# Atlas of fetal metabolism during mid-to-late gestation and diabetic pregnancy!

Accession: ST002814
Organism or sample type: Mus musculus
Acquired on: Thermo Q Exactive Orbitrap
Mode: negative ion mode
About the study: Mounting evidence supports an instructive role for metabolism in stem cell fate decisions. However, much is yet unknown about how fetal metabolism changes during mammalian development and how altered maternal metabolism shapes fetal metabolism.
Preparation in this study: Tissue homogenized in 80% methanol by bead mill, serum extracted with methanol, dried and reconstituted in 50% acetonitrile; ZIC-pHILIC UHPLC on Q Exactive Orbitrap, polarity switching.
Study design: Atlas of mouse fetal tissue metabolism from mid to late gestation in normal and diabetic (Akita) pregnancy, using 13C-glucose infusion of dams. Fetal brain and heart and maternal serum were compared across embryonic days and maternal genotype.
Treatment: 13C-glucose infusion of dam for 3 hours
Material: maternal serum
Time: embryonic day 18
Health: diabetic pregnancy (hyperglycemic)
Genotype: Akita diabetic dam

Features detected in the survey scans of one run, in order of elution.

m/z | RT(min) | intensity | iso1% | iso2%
425.1077 | 5.13 | 1.5e5 | - | -
225.0791 | 5.13 | 1.3e5 | - | -
154.0492 | 5.13 | 1.1e5 | - | -
284.0139 | 5.13 | 8.0e4 | - | -
203.0512 | 5.13 | 7.6e4 | - | -
162.0545 | 5.13 | 7.4e4 | - | -
329.0644 | 5.13 | 6.7e4 | - | -
102.0180 | 5.13 | 6.6e4 | - | -
152.0298 | 5.13 | 6.4e4 | - | -
203.0052 | 5.13 | 6.3e4 | - | -
125.9892 | 5.13 | 5.9e4 | - | -
241.2160 | 5.13 | 2.7e4 | - | -
387.1156 | 5.18 | 3.6e5 | 25 | 27
344.0735 | 5.18 | 2.6e5 | 21 | 27
259.1288 | 5.18 | 2.4e5 | - | -
421.1098 | 5.18 | 2.4e5 | 39 | 28
347.0165 | 5.18 | 1.4e5 | - | -
403.1103 | 5.18 | 1.3e5 | - | -
442.1129 | 5.18 | 1.0e5 | - | -
124.9531 | 5.18 | 9.7e4 | - | -
316.1151 | 5.18 | 9.3e4 | - | -
346.0892 | 5.18 | 8.6e4 | - | -
424.1202 | 5.18 | 8.3e4 | - | -
89.0456 | 5.18 | 8.0e4 | - | -
406.0885 | 5.18 | 7.5e4 | - | -
125.0276 | 5.18 | 7.4e4 | - | -
337.0793 | 5.18 | 7.3e4 | - | -
157.0601 | 5.18 | 6.2e4 | - | -
427.1296 | 5.18 | 6.1e4 | - | -
416.1420 | 5.18 | 6.0e4 | - | -
336.0847 | 5.18 | 4.8e4 | - | -
437.1671 | 5.18 | 4.2e4 | - | -
459.1728 | 5.18 | 3.9e4 | - | -
426.1259 | 5.18 | 3.0e4 | - | -
132.1013 | 5.18 | 2.9e4 | - | -
134.0265 | 5.18 | 2.5e4 | - | -
160.0388 | 5.18 | 2.3e4 | - | -
199.1124 | 5.23 | 4.7e5 | 6 | -
80.9726 | 5.23 | 2.4e5 | - | -
199.0177 | 5.23 | 2.2e5 | - | -
389.0838 | 5.23 | 2.1e5 | - | -
137.0339 | 5.23 | 1.6e5 | - | -
182.8975 | 5.23 | 1.2e5 | - | -
121.0490 | 5.23 | 9.9e4 | - | -
125.0045 | 5.23 | 9.5e4 | - | -
516.1587 | 5.23 | 9.2e4 | - | -
124.9736 | 5.23 | 6.8e4 | - | -
162.9563 | 5.23 | 5.7e4 | - | -
399.0289 | 5.23 | 5.1e4 | - | -
422.1418 | 5.23 | 4.9e4 | - | -
184.8931 | 5.23 | 4.5e4 | - | -
390.0784 | 5.23 | 4.4e4 | - | -
738.1844 | 5.23 | 3.7e4 | - | -
105.0540 | 5.23 | 2.7e4 | - | -
124.9701 | 5.23 | 2.6e4 | - | -
399.1666 | 5.28 | 2.4e5 | - | -
398.8710 | 5.28 | 1.8e5 | - | -
716.2037 | 5.28 | 1.6e5 | - | -
199.0515 | 5.28 | 1.6e5 | - | -
399.2974 | 5.28 | 1.4e5 | - | -
187.0594 | 5.28 | 1.0e5 | - | -
115.0019 | 5.28 | 9.6e4 | - | -
403.0115 | 5.28 | 9.4e4 | - | -
182.9538 | 5.28 | 9.0e4 | - | -
158.0442 | 5.28 | 7.5e4 | - | -
298.9617 | 5.28 | 6.6e4 | - | -
293.1130 | 5.28 | 5.8e4 | - | -
224.0364 | 5.28 | 5.1e4 | - | -
242.0769 | 5.28 | 5.0e4 | - | -
724.1893 | 5.28 | 4.2e4 | - | -
326.9485 | 5.28 | 4.0e4 | - | -
277.0137 | 5.28 | 3.2e4 | - | -
510.1480 | 5.28 | 3.1e4 | - | -
423.0673 | 5.28 | 2.9e4 | - | -
180.0318 | 5.28 | 2.8e4 | - | -
161.0075 | 5.28 | 2.5e4 | - | -
477.0575 | 5.33 | 2.7e5 | 16 | -
406.0701 | 5.33 | 2.4e5 | - | -
599.1246 | 5.33 | 2.3e5 | 13 | -
225.0326 | 5.33 | 1.9e5 | - | -
203.0291 | 5.33 | 1.5e5 | - | -
399.2858 | 5.33 | 1.2e5 | - | -
363.1045 | 5.33 | 1.1e5 | - | -
78.9570 | 5.33 | 1.1e5 | - | -
637.0802 | 5.33 | 9.4e4 | - | -
425.0769 | 5.33 | 8.8e4 | - | -
99.7706 | 5.33 | 8.1e4 | - | -
536.1275 | 5.33 | 7.8e4 | - | -
459.0474 | 5.33 | 7.8e4 | - | -
323.0193 | 5.33 | 7.4e4 | - | -
182.8951 | 5.33 | 7.0e4 | - | -
167.0335 | 5.33 | 5.1e4 | - | -
606.1138 | 5.33 | 4.7e4 | - | -
938.2286 | 5.33 | 3.6e4 | - | -
389.0474 | 5.33 | 3.4e4 | - | -
485.0436 | 5.33 | 3.0e4 | - | -
211.0708 | 5.33 | 3.0e4 | - | -
250.1435 | 5.33 | 2.8e4 | - | -
308.0777 | 5.33 | 2.6e4 | - | -
607.1106 | 5.39 | 2.1e5 | 16 | -
821.1510 | 5.39 | 1.1e5 | 28 | -
547.0603 | 5.39 | 9.6e4 | - | -
376.0655 | 5.39 | 9.4e4 | - | -
411.1261 | 5.39 | 7.2e4 | - | -
236.9920 | 5.39 | 6.6e4 | - | -
191.0072 | 5.39 | 6.0e4 | - | -
398.9685 | 5.39 | 5.4e4 | - | -
810.2118 | 5.39 | 4.6e4 | - | -
99.0435 | 5.39 | 2.9e4 | - | -
429.0080 | 5.39 | 2.4e4 | - | -
613.1508 | 5.39 | 2.1e4 | - | -
75.0072 | 5.44 | 2.7e5 | - | -
146.0805 | 5.44 | 1.8e5 | - | -
190.9478 | 5.44 | 1.1e5 | - | -
422.0661 | 5.44 | 1.0e5 | - | -
199.0570 | 5.44 | 1.0e5 | - | -
199.0958 | 5.44 | 8.7e4 | - | -
199.0131 | 5.44 | 6.8e4 | - | -
244.9632 | 5.44 | 6.3e4 | - | -
502.0576 | 5.44 | 5.6e4 | - | -
829.1365 | 5.44 | 5.3e4 | - | -
93.0161 | 5.44 | 4.1e4 | - | -
433.0185 | 5.44 | 4.0e4 | - | -
202.1184 | 5.44 | 3.6e4 | - | -
628.0961 | 5.44 | 3.2e4 | - | -
569.1618 | 5.44 | 3.0e4 | - | -
129.0124 | 5.44 | 2.9e4 | - | -
137.0256 | 5.44 | 2.7e4 | - | -
249.1483 | 5.44 | 2.5e4 | - | -
155.1061 | 5.44 | 2.3e4 | - | -
151.0146 | 5.44 | 1.7e4 | - | -
173.0551 | 5.49 | 4.8e5 | 14 | -
399.0517 | 5.49 | 2.6e5 | 13 | -
610.1673 | 5.49 | 1.9e5 | 26 | -
629.0925 | 5.49 | 1.0e5 | - | -
437.0363 | 5.49 | 9.8e4 | - | -
398.0522 | 5.49 | 7.2e4 | - | -
191.0861 | 5.49 | 6.9e4 | - | -
318.9304 | 5.49 | 6.1e4 | - | -
184.9867 | 5.49 | 5.5e4 | - | -
832.1933 | 5.49 | 5.2e4 | - | -
197.0803 | 5.49 | 4.3e4 | - | -
386.0545 | 5.49 | 3.9e4 | - | -
260.1322 | 5.49 | 3.8e4 | - | -
315.0013 | 5.49 | 3.7e4 | - | -
261.0048 | 5.49 | 3.6e4 | - | -
241.1071 | 5.49 | 3.2e4 | - | -
135.9434 | 5.49 | 3.0e4 | - | -
497.0571 | 5.49 | 2.8e4 | - | -
865.1158 | 5.49 | 2.7e4 | - | -
659.0622 | 5.49 | 2.6e4 | - | -
213.0479 | 5.49 | 2.5e4 | - | -
163.0378 | 5.49 | 2.1e4 | - | -
199.1086 | 5.54 | 4.0e5 | - | -
85.0279 | 5.54 | 2.6e5 | - | -
503.0538 | 5.54 | 1.9e5 | 17 | -
197.0383 | 5.54 | 1.5e5 | - | -
99.0066 | 5.54 | 1.5e5 | - | -
182.9902 | 5.54 | 1.5e5 | - | -
116.0846 | 5.54 | 1.3e5 | - | -
116.1027 | 5.54 | 1.0e5 | - | -
152.9846 | 5.54 | 9.1e4 | - | -
134.0344 | 5.54 | 6.0e4 | - | -
389.0650 | 5.54 | 5.4e4 | - | -
116.0735 | 5.54 | 5.0e4 | - | -
79.9554 | 5.54 | 4.9e4 | - | -
390.0345 | 5.54 | 4.6e4 | - | -
205.1584 | 5.54 | 3.6e4 | - | -
390.9828 | 5.54 | 3.1e4 | - | -
254.5706 | 5.54 | 2.5e4 | - | -
124.0387 | 5.54 | 1.9e4 | - | -
410.1235 | 5.59 | 4.2e5 | - | -
128.0700 | 5.59 | 3.6e5 | 5 | -
171.0646 | 5.59 | 3.1e5 | 9 | -
632.1700 | 5.59 | 1.7e5 | 42 | -
194.0285 | 5.59 | 1.5e5 | 22 | -
643.0884 | 5.59 | 9.9e4 | - | -
398.9854 | 5.59 | 8.7e4 | - | -
191.0112 | 5.59 | 7.6e4 | - | -
843.1324 | 5.59 | 7.0e4 | - | -
369.0589 | 5.59 | 7.0e4 | - | -
171.1011 | 5.59 | 6.5e4 | - | -
397.0828 | 5.59 | 5.8e4 | - | -
297.0132 | 5.59 | 5.2e4 | - | -
128.9787 | 5.59 | 4.4e4 | - | -
117.0658 | 5.59 | 3.7e4 | - | -
445.1100 | 5.59 | 3.7e4 | - | -
363.0723 | 5.59 | 2.9e4 | - | -
510.0431 | 5.59 | 2.8e4 | - | -
241.2161 | 5.59 | 2.6e4 | - | -
170.0999 | 5.59 | 2.5e4 | - | -
172.9967 | 5.59 | 2.1e4 | - | -
589.0165 | 5.59 | 1.7e4 | - | -
221.0181 | 5.63 | 4.9e5 | 7 | -
199.0641 | 5.63 | 3.8e5 | - | -
152.9941 | 5.63 | 3.3e5 | - | -
303.0100 | 5.63 | 3.0e5 | - | -
122.9741 | 5.63 | 1.7e5 | - | -
116.0571 | 5.63 | 1.4e5 | - | -
190.9903 | 5.63 | 1.4e5 | - | -
